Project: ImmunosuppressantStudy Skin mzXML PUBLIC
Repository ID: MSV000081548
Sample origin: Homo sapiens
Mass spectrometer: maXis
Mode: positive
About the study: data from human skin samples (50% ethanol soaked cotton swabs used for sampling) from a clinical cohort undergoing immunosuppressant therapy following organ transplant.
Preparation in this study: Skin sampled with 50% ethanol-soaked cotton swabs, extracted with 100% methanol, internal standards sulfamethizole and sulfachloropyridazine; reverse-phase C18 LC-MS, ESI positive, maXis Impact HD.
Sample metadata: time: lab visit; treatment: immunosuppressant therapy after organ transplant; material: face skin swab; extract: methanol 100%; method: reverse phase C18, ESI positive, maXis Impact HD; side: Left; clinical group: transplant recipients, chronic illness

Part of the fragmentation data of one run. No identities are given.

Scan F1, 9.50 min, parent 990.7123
Mz: [990.7119, 989.1861, 988.6757, 987.7646, 987.6936, 312.2936, 311.2933, 283.2621, 199.1680, 175.1315]
RelativeIntensity: [100, 9, 6, 7, 8, 11, 9, 11, 10, 5]

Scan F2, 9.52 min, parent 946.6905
Mz: [946.6902, 942.7360, 285.2707, 284.2670, 283.2632, 255.2333, 229.2077, 228.2044, 227.2002, 200.1732]
RelativeIntensity: [100, 3, 3, 6, 10, 4, 3, 6, 10, 2]

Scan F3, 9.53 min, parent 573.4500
Mz: [573.4503, 291.1925, 283.2615, 263.1624, 261.1459, 255.2353, 251.1273, 234.1184, 233.1141, 227.1989]
RelativeIntensity: [55, 32, 20, 22, 10, 14, 14, 23, 100, 31]

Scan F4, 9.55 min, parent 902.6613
Mz: [902.6621, 898.7069, 285.2697, 284.2665, 283.2634, 256.2349, 255.2322, 229.2068, 228.2045, 227.2003]
RelativeIntensity: [100, 2, 3, 7, 8, 3, 4, 3, 6, 8]

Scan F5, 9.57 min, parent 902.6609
Mz: [902.6598, 312.2968, 311.2938, 285.2694, 284.2659, 283.2629, 228.2038, 227.1999, 200.1727, 199.1681]
RelativeIntensity: [100, 6, 6, 3, 9, 6, 4, 9, 3, 6]

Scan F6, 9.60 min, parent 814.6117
Mz: [814.6120, 311.2924, 285.2696, 284.2661, 283.2638, 257.2400, 256.2371, 255.2323, 228.2031, 227.2018]
RelativeIntensity: [100, 2, 3, 5, 11, 2, 4, 6, 2, 4]

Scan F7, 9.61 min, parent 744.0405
Mz: [741.4907, 401.2331, 377.2129, 333.1888, 312.3001, 311.2953, 309.2790, 284.2667, 283.2641, 133.0858]
RelativeIntensity: [4, 3, 5, 4, 18, 65, 7, 31, 100, 4]

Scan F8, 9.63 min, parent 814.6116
Mz: [814.6121, 810.6574, 285.2711, 284.2679, 283.2639, 257.2382, 256.2358, 255.2331, 228.2050, 227.2015]
RelativeIntensity: [100, 1, 1, 3, 3, 1, 3, 2, 2, 3]

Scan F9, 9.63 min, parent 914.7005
Mz: [914.6994, 312.2998, 311.2963, 297.2792, 285.2734, 284.2676, 283.2635, 269.2460, 256.2346, 255.2312]
RelativeIntensity: [100, 5, 8, 4, 4, 13, 13, 3, 5, 13]

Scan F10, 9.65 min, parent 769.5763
Mz: [769.5767, 485.2871, 285.2702, 284.2648, 283.2622, 257.2379, 256.2365, 255.2301, 228.2035, 227.1989]
RelativeIntensity: [100, 3, 2, 6, 8, 2, 3, 4, 3, 5]

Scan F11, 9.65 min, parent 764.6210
Mz: [764.6199, 311.2944, 285.2694, 284.2653, 283.2622, 256.2340, 255.2314, 228.2033, 227.2004, 199.1678]
RelativeIntensity: [8, 7, 3, 17, 100, 16, 98, 15, 87, 3]

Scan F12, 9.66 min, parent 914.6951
Mz: [914.6957, 313.3009, 312.2959, 311.2931, 284.2660, 283.2620, 269.2451, 256.2344, 255.2321, 227.2009]
RelativeIntensity: [100, 7, 10, 10, 10, 21, 6, 10, 18, 6]

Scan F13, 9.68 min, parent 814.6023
Mz: [811.5840, 501.2818, 429.2777, 371.2397, 312.2990, 311.2936, 283.2590, 173.1532, 117.0902, 115.1114]
RelativeIntensity: [49, 35, 36, 44, 37, 40, 93, 100, 53, 53]

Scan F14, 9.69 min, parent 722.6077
Mz: [312.2962, 311.2928, 285.2672, 284.2646, 283.2615, 269.2437, 256.2331, 255.2308, 228.2033, 227.1987]
RelativeIntensity: [12, 42, 6, 26, 100, 10, 7, 62, 5, 60]

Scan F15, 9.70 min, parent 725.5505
Mz: [725.5511, 723.5779, 417.2182, 311.2938, 285.2671, 284.2627, 283.2609, 228.2036, 227.1980, 177.1114]
RelativeIntensity: [100, 2, 2, 4, 2, 3, 11, 2, 4, 2]

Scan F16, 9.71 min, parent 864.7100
Mz: [864.7086, 312.2957, 311.2936, 297.2772, 285.2673, 284.2653, 283.2620, 269.2469, 256.2343, 255.2309]
RelativeIntensity: [10, 9, 42, 4, 3, 14, 100, 10, 9, 45]

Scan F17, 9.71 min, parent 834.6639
Mz: [312.2936, 311.2931, 309.2764, 284.2643, 283.2624, 281.2466, 256.2365, 255.2309, 253.2167, 227.1999]
RelativeIntensity: [14, 23, 14, 13, 45, 65, 17, 100, 28, 23]

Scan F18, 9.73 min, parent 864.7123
Mz: [864.7119, 312.2971, 311.2939, 284.2664, 283.2631, 269.2477, 256.2350, 255.2317, 241.2171, 227.2004]
RelativeIntensity: [14, 13, 75, 17, 100, 12, 12, 80, 4, 6]

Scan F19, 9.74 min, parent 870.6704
Mz: [870.6696, 311.2943, 284.2664, 283.2623, 270.2486, 269.2463, 256.2334, 255.2315, 241.2169, 227.2000]
RelativeIntensity: [100, 6, 15, 39, 6, 18, 9, 15, 6, 6]

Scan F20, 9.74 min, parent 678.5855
Mz: [607.3849, 311.2935, 284.2661, 283.2625, 269.2466, 256.2355, 255.2303, 241.2170, 228.2030, 227.2009]
RelativeIntensity: [7, 25, 19, 100, 17, 7, 71, 7, 7, 29]

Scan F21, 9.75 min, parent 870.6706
Mz: [870.6718, 867.6473, 312.2987, 311.2916, 284.2655, 283.2628, 256.2362, 255.2319, 241.2151, 227.1983]
RelativeIntensity: [100, 6, 6, 6, 8, 32, 5, 21, 6, 6]

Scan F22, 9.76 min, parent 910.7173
Mz: [910.7139, 297.2781, 284.2675, 283.2626, 270.2519, 269.2470, 256.2338, 255.2318, 241.2157, 227.2007]
RelativeIntensity: [22, 23, 9, 28, 14, 100, 16, 78, 15, 19]

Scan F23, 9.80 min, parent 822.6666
Mz: [312.2991, 311.2942, 297.2791, 284.2660, 283.2631, 269.2466, 256.2351, 255.2320, 241.2158, 227.2011]
RelativeIntensity: [8, 33, 13, 20, 100, 25, 8, 48, 15, 13]

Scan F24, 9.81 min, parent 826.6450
Mz: [826.6451, 823.5546, 311.2943, 297.2762, 284.2667, 283.2633, 269.2483, 257.2412, 255.2318, 227.2003]
RelativeIntensity: [100, 10, 7, 12, 16, 63, 16, 7, 16, 18]

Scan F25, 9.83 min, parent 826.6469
Mz: [826.6473, 311.2892, 284.2667, 283.2632, 270.2523, 269.2470, 256.2376, 255.2326, 241.2159, 227.1992]
RelativeIntensity: [100, 5, 7, 10, 6, 14, 8, 22, 5, 7]

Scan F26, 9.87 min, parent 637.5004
Mz: [637.5015, 312.3019, 311.2935, 310.2827, 299.1606, 285.2648, 284.2666, 283.2640, 256.2356, 255.2338]
RelativeIntensity: [100, 1, 2, 1, 1, 1, 1, 5, 1, 1]

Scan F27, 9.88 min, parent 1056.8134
Mz: [1056.8107, 359.2746, 312.2973, 311.2945, 284.2657, 283.2629, 256.2349, 255.2308, 228.2043, 227.2004]
RelativeIntensity: [22, 4, 19, 85, 4, 26, 4, 29, 14, 100]

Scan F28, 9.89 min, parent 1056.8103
Mz: [1056.8114, 355.3203, 313.2976, 312.2981, 311.2947, 309.2805, 283.2629, 255.2330, 228.2040, 227.2012]
RelativeIntensity: [19, 4, 4, 23, 100, 4, 10, 13, 11, 92]

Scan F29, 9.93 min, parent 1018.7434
Mz: [1018.7444, 1015.7873, 1014.7869, 312.2965, 311.2930, 283.2628, 256.2355, 229.2073, 228.2031, 227.1998]
RelativeIntensity: [100, 5, 4, 12, 18, 6, 4, 4, 6, 15]

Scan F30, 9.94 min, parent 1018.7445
Mz: [1018.7471, 1015.7770, 1014.7899, 313.3018, 312.2978, 311.2948, 283.2622, 229.2067, 228.2052, 227.2003]
RelativeIntensity: [100, 4, 4, 3, 13, 20, 4, 3, 7, 14]

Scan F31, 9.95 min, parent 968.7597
Mz: [968.7573, 312.2976, 311.2951, 284.2678, 283.2631, 271.2279, 256.2354, 255.2322, 228.2040, 227.2012]
RelativeIntensity: [22, 11, 47, 18, 100, 3, 10, 94, 7, 52]

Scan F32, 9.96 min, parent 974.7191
Mz: [974.7197, 935.0968, 311.2943, 284.2667, 283.2644, 257.2384, 255.2309, 228.2048, 227.1995, 226.9485]
RelativeIntensity: [100, 3, 11, 7, 13, 3, 10, 6, 4, 3]
